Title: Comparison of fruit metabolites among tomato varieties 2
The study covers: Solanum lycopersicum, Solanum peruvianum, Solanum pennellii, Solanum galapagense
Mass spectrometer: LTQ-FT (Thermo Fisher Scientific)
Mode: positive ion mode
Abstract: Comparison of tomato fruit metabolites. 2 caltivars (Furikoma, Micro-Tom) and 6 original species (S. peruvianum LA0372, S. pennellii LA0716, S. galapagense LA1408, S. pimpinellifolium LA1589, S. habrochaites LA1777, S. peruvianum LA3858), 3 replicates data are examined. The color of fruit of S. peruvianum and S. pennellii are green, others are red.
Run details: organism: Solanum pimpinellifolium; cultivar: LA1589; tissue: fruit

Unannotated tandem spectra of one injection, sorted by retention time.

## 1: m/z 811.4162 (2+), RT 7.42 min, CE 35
mz[665.8521]=4
mz[666.6097]=17
mz[680.2573]=48
mz[681.0259]=17
mz[722.8646]=15
mz[728.0809]=9
mz[736.7554]=100
mz[737.5055]=31
mz[788.6214]=25
mz[793.6337]=13
mz[794.3703]=4
mz[995.3495]=4
mz[1065.5300]=4
mz[1066.4961]=8
mz[1164.5100]=10
mz[1165.4852]=19
mz[1166.3954]=7
mz[1221.6345]=5
mz[1222.5083]=10

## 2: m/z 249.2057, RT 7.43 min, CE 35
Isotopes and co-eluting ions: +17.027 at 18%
mz[115.0284]=30
mz[117.0042]=14
mz[173.0342]=100
mz[174.9880]=8
mz[203.2072]=5
mz[230.9789]=17

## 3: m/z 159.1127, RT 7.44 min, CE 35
mz[116.1023]=67
mz[117.1088]=11
mz[118.0984]=7
mz[131.0978]=18
mz[141.1043]=100
mz[144.1283]=10

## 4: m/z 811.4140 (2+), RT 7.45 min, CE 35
mz[308.2450]=4
mz[666.3835]=15
mz[680.2728]=50
mz[680.9791]=14
mz[723.1522]=11
mz[728.4272]=5
mz[736.8356]=100
mz[737.5363]=29
mz[788.5403]=23
mz[793.7427]=8
mz[801.9597]=4
mz[1066.4407]=7
mz[1164.5195]=8
mz[1165.5381]=19
mz[1166.5698]=6
mz[1222.5225]=10

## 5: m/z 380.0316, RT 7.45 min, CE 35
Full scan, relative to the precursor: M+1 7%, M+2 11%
mz[311.9551]=100

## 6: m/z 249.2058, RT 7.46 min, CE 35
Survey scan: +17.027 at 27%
mz[101.1084]=7
mz[115.1345]=33
mz[117.1196]=15
mz[173.0208]=100
mz[174.9031]=9
mz[231.0864]=9

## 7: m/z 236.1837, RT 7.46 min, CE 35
mz[86.1036]=100
mz[166.0887]=12
mz[218.0531]=5

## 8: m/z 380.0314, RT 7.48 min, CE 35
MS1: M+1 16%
mz[311.9227]=100

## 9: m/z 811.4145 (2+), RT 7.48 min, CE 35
mz[666.1462]=9
mz[680.2365]=40
mz[680.9973]=11
mz[722.7789]=11
mz[736.9215]=100
mz[737.8853]=5
mz[788.5255]=20
mz[793.3803]=5
mz[794.0123]=5
mz[1066.4651]=6
mz[1164.5483]=8
mz[1165.5177]=14
mz[1166.5308]=5
mz[1222.4387]=7

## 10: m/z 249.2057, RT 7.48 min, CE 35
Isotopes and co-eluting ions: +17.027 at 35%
mz[114.9973]=31
mz[117.0074]=14
mz[173.0267]=100
mz[175.1494]=7
mz[230.9594]=11

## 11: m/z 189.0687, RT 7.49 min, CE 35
mz[115.0430]=6
mz[126.1348]=100
mz[133.1646]=5
mz[143.1349]=89
mz[145.8343]=7
mz[159.0880]=4
mz[161.1371]=17
mz[165.9017]=4
mz[168.0717]=13
mz[171.0831]=49
mz[172.1416]=12
mz[179.8366]=5

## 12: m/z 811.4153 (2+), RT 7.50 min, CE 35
mz[666.4918]=9
mz[680.2106]=32
mz[680.9234]=15
mz[722.7762]=13
mz[728.1497]=4
mz[736.9411]=100
mz[737.9199]=5
mz[788.5895]=20
mz[793.7161]=7
mz[1066.4481]=6
mz[1164.8076]=10
mz[1165.5649]=13
mz[1166.5330]=5
mz[1222.6472]=6

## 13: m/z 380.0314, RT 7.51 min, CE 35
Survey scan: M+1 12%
mz[311.9568]=100

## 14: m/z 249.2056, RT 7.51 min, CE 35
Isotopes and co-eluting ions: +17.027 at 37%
mz[101.0600]=7
mz[115.0540]=40
mz[117.1075]=15
mz[173.0478]=100
mz[175.1942]=5
mz[231.0118]=10

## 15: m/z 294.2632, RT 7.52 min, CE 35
mz[249.0456]=100

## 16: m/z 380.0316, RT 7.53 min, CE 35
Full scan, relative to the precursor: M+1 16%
mz[311.9597]=100

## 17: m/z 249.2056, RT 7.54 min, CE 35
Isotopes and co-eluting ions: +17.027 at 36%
mz[100.9769]=6
mz[115.0260]=33
mz[116.9971]=14
mz[173.0275]=100
mz[175.0543]=7
mz[230.9986]=8

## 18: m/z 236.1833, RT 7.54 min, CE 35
mz[87.1095]=100
mz[166.1625]=17
mz[218.0499]=7

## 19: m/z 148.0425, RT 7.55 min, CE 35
mz[102.0564]=100
mz[120.0659]=8
mz[130.1066]=72
mz[131.0656]=69

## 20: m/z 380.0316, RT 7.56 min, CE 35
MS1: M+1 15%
mz[311.9581]=100

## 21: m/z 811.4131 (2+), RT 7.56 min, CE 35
mz[666.6124]=12
mz[680.2287]=46
mz[680.9875]=16
mz[722.8405]=11
mz[728.2096]=5
mz[736.7589]=100
mz[737.4872]=31
mz[788.5113]=21
mz[793.9146]=10
mz[1065.4570]=5
mz[1066.4944]=9
mz[1164.5449]=9
mz[1165.5197]=17
mz[1166.5574]=6
mz[1222.5341]=7

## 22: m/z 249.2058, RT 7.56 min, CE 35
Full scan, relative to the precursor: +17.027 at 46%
mz[101.0827]=7
mz[115.0539]=32
mz[173.0436]=100
mz[175.1160]=9
mz[230.9474]=9

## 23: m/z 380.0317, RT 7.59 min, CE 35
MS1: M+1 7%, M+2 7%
mz[311.9646]=100

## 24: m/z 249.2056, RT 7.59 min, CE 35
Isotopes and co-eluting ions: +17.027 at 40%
mz[101.0745]=5
mz[115.0128]=30
mz[117.0153]=13
mz[173.0429]=100
mz[175.0167]=7
mz[230.9599]=9

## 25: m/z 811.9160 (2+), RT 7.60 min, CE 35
mz[666.0684]=6
mz[666.8685]=13
mz[679.9731]=9
mz[680.7051]=52
mz[681.4050]=16
mz[723.1794]=15
mz[724.0644]=5
mz[728.5519]=4
mz[736.7537]=32
mz[737.4700]=100
mz[738.4193]=4
mz[788.9904]=25
mz[793.7919]=5
mz[794.4958]=8
mz[802.5487]=4
mz[996.4328]=4
mz[1066.4473]=5
mz[1067.4990]=5
mz[1164.5823]=4
mz[1165.5007]=12
mz[1166.4963]=15
mz[1167.5991]=4
mz[1223.5762]=6

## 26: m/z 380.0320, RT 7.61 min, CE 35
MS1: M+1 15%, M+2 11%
mz[311.9220]=100

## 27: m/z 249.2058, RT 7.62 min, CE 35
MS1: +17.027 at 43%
mz[101.1075]=5
mz[115.0247]=32
mz[117.1011]=13
mz[173.0519]=100
mz[175.1135]=8
mz[231.0128]=11

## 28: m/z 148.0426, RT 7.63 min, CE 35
mz[76.0775]=6
mz[102.0238]=100
mz[120.1092]=5
mz[130.0793]=73
mz[131.1003]=67

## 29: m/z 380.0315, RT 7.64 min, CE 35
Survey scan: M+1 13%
mz[311.9608]=100

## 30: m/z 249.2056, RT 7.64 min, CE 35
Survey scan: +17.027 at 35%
mz[101.0108]=7
mz[115.0454]=35
mz[117.1472]=17
mz[173.0157]=100
mz[175.1756]=8
mz[230.9958]=7

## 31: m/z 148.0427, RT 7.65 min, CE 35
mz[76.0815]=6
mz[102.0382]=100
mz[120.1263]=5
mz[130.0994]=73
mz[131.1103]=65

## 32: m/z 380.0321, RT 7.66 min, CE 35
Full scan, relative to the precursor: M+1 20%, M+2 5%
mz[311.9477]=100

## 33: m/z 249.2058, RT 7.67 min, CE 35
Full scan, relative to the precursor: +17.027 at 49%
mz[101.1313]=5
mz[115.0562]=34
mz[117.0389]=13
mz[173.0341]=100
mz[175.0885]=9
mz[231.0990]=8

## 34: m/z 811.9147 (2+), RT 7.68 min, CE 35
mz[666.1875]=10
mz[667.0410]=11
mz[680.1874]=22
mz[680.8515]=52
mz[681.5607]=11
mz[723.5338]=20
mz[728.7098]=5
mz[736.4041]=24
mz[737.2499]=100
mz[737.9422]=41
mz[788.9868]=31
mz[793.8806]=10
mz[794.4887]=10
mz[1066.4688]=6
mz[1067.5160]=5
mz[1164.5847]=7
mz[1165.4717]=12
mz[1166.5161]=23
mz[1167.4844]=4
mz[1222.6157]=5
mz[1223.5950]=9

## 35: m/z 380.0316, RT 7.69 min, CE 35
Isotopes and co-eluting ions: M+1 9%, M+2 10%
mz[311.9873]=100

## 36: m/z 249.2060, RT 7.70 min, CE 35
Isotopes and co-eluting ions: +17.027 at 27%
mz[101.1035]=7
mz[115.0760]=33
mz[117.1314]=13
mz[173.0746]=100
mz[175.1810]=8
mz[230.9866]=7

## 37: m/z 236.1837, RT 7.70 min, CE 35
mz[86.1156]=100
mz[87.1123]=56
mz[166.1788]=10

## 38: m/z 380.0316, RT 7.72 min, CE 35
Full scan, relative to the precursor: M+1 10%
mz[311.9053]=100

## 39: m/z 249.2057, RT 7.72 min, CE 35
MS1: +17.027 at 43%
mz[101.0993]=7
mz[117.0686]=12
mz[173.0943]=100
mz[174.9642]=8
mz[231.1366]=7

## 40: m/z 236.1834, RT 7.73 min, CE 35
mz[86.1189]=100
mz[87.0927]=54
mz[166.1796]=8
